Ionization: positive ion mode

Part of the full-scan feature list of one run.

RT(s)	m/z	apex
159	370.004	6.2e1
159	141.961	5.5e1
159	385.119	4.9e1
160	281.151	1.0e2
162	220.119	3.1e2
165	130.969	5.6e1
170	158.964	9.5e1
171	233.153	7.0e1
175	474.175	4.5e2
176	319.143	7.5e1
179	113.966	5.3e1
180	130.967	6.0e1
183	501.128	2.0e2
185	235.148	2.1e2
188	448.197	6.2e2
189	449.206	1.2e2
192	188.068	6.3e2
192	205.098	3.1e2
192	189.075	1.3e2
193	307.170	1.1e2
193	483.053	6.6e1
196	562.245	6.2e1
198	338.091	1.7e2
198	359.230	5.1e1
200	757.222	9.8e1
201	231.173	1.5e2
206	130.970	5.1e1
210	158.964	9.9e1
210	611.162	8.2e1
210	113.966	5.4e1
213	163.099	8.1e1
213	117.094	7.9e1
213	127.076	6.6e1
213	342.179	5.5e1
215	131.072	5.6e1
216	581.156	1.8e2
217	436.180	1.0e2
218	177.058	8.0e1
220	113.966	4.8e1
222	773.216	1.2e2
223	581.151	1.0e3
223	141.962	4.8e1
227	681.073	5.1e1
227	581.126	6.9e3
227	582.156	3.0e3
227	1161.300	3.1e2
227	1741.442	2.4e2
227	563.139	1.6e2
227	1214.202	1.3e2
227	1744.474	4.9e1
228	613.146	1.4e2
228	293.121	5.6e1
228	585.168	5.0e1
228	580.145	1.7e2
228	634.066	7.3e1
228	680.070	6.9e1
228	635.072	5.4e1
230	406.166	5.9e1
230	607.603	8.3e1
230	584.362	5.0e1
232	565.154	1.1e2
232	130.970	5.3e1
233	422.161	5.5e1
233	233.086	1.3e2
235	1831.467	2.7e2
236	612.167	4.9e3
236	1221.324	6.2e2
236	611.750	1.5e2
236	643.151	1.2e2
236	1885.397	6.2e1
236	614.448	5.6e1
236	449.111	3.6e2
236	610.155	2.2e2
236	1274.233	1.7e2
236	609.149	1.7e2
236	665.089	1.6e2
237	664.076	1.8e2
237	665.079	1.6e2
238	757.218	1.1e2
239	565.156	1.2e3
239	422.164	6.7e1
239	291.179	9.6e1
239	175.151	5.7e1
240	337.057	4.9e2
240	581.153	2.8e2
240	338.065	1.0e2
240	355.065	7.6e1
242	652.811	1.0e2
243	618.066	6.8e1
243	665.087	5.8e1
243	547.147	2.8e2
243	1129.311	2.2e2
243	1182.214	9.9e1
243	592.114	6.6e1
243	587.136	5.8e1
243	1747.399	5.8e1
243	619.075	5.2e1
244	566.160	3.2e3
244	1693.459	1.8e2
244	245.188	9.0e1
244	565.717	6.1e1
245	340.076	6.0e2
245	341.085	1.3e2
245	956.136	1.1e2
245	730.052	1.0e2
245	437.991	8.3e1
245	1294.196	7.9e1
247	450.114	8.8e2
247	431.101	9.2e1
249	773.195	3.3e3
249	805.191	7.2e1
249	625.162	5.9e1
249	826.119	5.0e1
250	596.169	1.4e2
250	551.142	8.6e1
251	181.053	6.4e1
253	655.192	1.9e2
253	493.141	1.1e2
254	128.955	5.3e1
254	656.204	5.0e1
256	236.182	4.6e2
256	237.197	6.3e1
257	596.173	4.5e3
257	1242.247	2.1e2
257	1784.490	9.2e1
257	1189.330	7.9e1
257	598.405	7.3e1
257	650.098	4.9e1
257	433.115	5.4e2
257	598.181	2.3e2
257	595.750	1.3e2
257	596.399	6.7e1
257	617.146	5.4e1
258	648.084	2.1e2
258	649.089	1.8e2
259	338.094	9.5e1
260	815.228	6.9e2
260	480.226	4.3e2
260	113.965	5.2e1
263	105.034	5.0e1
263	757.200	4.9e3
263	565.160	4.1e2
263	197.084	5.5e1
265	787.212	5.5e3
265	626.184	4.4e3
265	463.124	2.5e2
265	1412.380	8.7e1
265	626.768	8.0e1
265	482.243	2.4e2
265	483.254	9.0e1
265	1304.276	5.9e1
265	1249.351	5.9e1
265	819.204	5.6e1
266	678.091	1.7e2
266	679.101	1.3e2
267	535.148	6.0e2
268	480.227	3.8e2
269	611.164	6.0e1
269	158.962	9.6e1
270	113.967	5.1e1
270	482.242	1.5e2
270	737.087	5.1e1
271	683.148	3.4e3
271	653.137	4.2e2
271	777.089	7.3e1
271	1366.302	7.2e1
272	715.140	2.0e2
272	596.175	1.4e2
272	579.182	8.6e1
273	433.113	9.8e2
274	757.200	3.1e3
274	760.219	1.1e2
276	787.209	2.2e3
277	581.154	8.3e1
277	363.144	5.2e1
277	347.172	1.1e2
278	639.160	3.5e2
278	339.073	3.5e2
279	669.168	4.5e3
279	503.193	7.4e2
279	701.152	1.1e2
279	1338.337	1.1e2
279	538.229	8.8e1
279	625.183	8.6e1
279	668.165	6.4e1
279	312.135	5.8e1
279	763.119	5.1e1
279	341.141	1.7e2
279	520.199	1.0e2
280	323.136	1.0e2
281	147.044	1.0e2
283	463.125	6.8e2
283	158.963	1.2e2
283	141.963	4.9e1
284	449.111	8.7e2
284	655.189	6.9e1
286	479.118	2.9e2
286	321.063	1.8e2
287	141.962	5.3e1
290	855.150	7.7e1
